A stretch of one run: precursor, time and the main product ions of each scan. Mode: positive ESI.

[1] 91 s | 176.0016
88.9522;81|97.9940;385|98.9825;158|101.0029;228|106.9992;585|107.9970;87|116.0041;785|116.1418;77|116.9759;115|117.0057;78|118.0045;78|137.0016;307|137.0590;80|137.9983;87|138.0698;80|138.9950;224|144.9867;164|146.0073;999|148.0008;87|149.9977;78|158.1190;143|159.9688;84

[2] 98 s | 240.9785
91.9386;89|125.0817;91|152.9858;185|154.1005;103|162.9737;999|163.9815;89|164.0519;95|165.0603;93|178.9485;97|179.0630;115|179.9616;84|180.9871;278|191.1210;117|195.9801;91|196.9173;105|202.1178;97|203.8843;107|203.9980;87|219.1440;120|223.1809;97|225.9635;87|239.1444;144

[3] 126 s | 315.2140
113.0993;326|162.9752;470|178.0793;379|180.1462;346|214.9118;320|221.0221;294|235.1347;359|237.0000;366|237.9384;313|239.1372;366|239.1864;352|240.9891;672|248.9707;346|253.0824;294|255.8762;287|255.9685;340|256.9649;516|267.9698;359|288.9312;287|294.0551;333|295.1174;294|313.2120;999

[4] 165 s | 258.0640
110.9724;141|123.0821;146|133.0462;168|158.9959;152|168.0706;152|178.9455;356|179.1074;218|181.0391;157|182.9776;177|187.0870;146|196.9529;212|197.0849;149|197.1174;284|199.0728;146|211.0967;240|213.0821;146|219.0975;999|235.0733;160|243.1180;235|256.0956;149|256.1263;348|256.2638;215

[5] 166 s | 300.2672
97.0298;538|102.0048;529|129.1271;656|140.1435;882|151.0082;578|170.0216;519|188.9208;529|189.0949;734|198.9978;676|213.0988;862|225.1207;999|229.0795;862|231.9288;597|235.1671;960|240.9899;597|251.1285;764|252.1362;568|257.1467;529|257.2466;607|275.2571;597|279.0474;549|298.1691;666

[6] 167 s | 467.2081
181.1009;122|207.0567;108|217.0795;130|235.0940;312|236.0893;131|242.0511;103|253.1034;120|253.1379;128|271.0745;105|293.1369;142|309.1319;133|327.0481;103|335.1472;241|337.1620;141|351.1370;119|391.1688;128|391.2117;141|401.1281;112|447.2067;106|464.2469;105|465.1581;131|465.2114;999

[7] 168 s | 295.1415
119.0842;108|131.0840;161|139.0758;145|159.1165;119|160.1335;468|163.0727;999|172.1185;121|173.0992;122|191.0677;247|191.1052;129|193.0834;908|193.1172;143|194.0847;237|199.1115;172|219.0992;366|219.1357;139|247.1289;136|251.2028;157|263.1245;108|277.1416;130|293.1373;564|293.2440;538

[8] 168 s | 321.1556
121.1053;152|161.1046;162|162.9736;152|173.0401;147|180.9831;215|183.1206;142|191.0807;142|195.1037;138|203.1407;135|223.1336;154|240.9840;152|241.1052;229|242.0851;316|243.1072;282|261.1497;181|275.1233;405|275.1980;150|277.1396;220|303.1058;205|319.1515;999|319.1937;147|319.2252;263

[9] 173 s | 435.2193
117.0717;365|119.0530;219|135.0801;197|165.0527;225|165.0885;290|167.0736;215|177.0916;200|205.0580;325|219.1012;231|235.0969;487|249.1167;312|261.1499;346|281.0923;262|293.1301;203|300.2917;194|309.0843;215|319.1549;225|320.1532;194|345.1734;228|383.1172;222|415.2021;234|433.2234;999

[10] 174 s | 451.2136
165.0502;207|191.0688;177|202.0839;154|209.0719;177|211.0940;177|235.0939;493|236.1048;290|251.0936;191|259.1316;391|277.1405;219|289.1169;154|317.1387;258|319.1469;235|333.1708;161|335.1467;598|336.1491;161|403.1936;156|404.2129;239|417.2243;219|419.2039;184|433.2110;251|449.2123;999

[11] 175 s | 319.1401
119.0902;178|131.0543;199|142.0808;210|182.1092;185|200.0802;189|201.0329;171|207.1483;206|215.1090;199|225.1266;175|226.0923;189|242.0772;999|259.1263;388|259.1685;203|267.1328;175|269.1893;266|273.1044;238|275.1256;922|287.7582;199|317.1287;391|317.1738;196|317.2095;321|317.2794;189

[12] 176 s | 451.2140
177.0894;91|179.0680;105|191.0653;83|205.1173;80|209.0803;76|233.0796;78|235.0936;999|236.0957;79|237.1084;95|259.1332;93|267.1165;85|277.1388;270|289.1419;102|317.1322;102|335.1460;558|336.1483;265|337.1619;170|375.2158;142|391.2113;106|417.2208;225|433.2176;111|449.2165;762

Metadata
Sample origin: Cyanobacteria
Mass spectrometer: maXis
Preparation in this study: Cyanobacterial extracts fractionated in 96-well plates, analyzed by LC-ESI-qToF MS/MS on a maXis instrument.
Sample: method: LC-ESI-qToF MS/MS, maXis
Title: Cyanobacteria
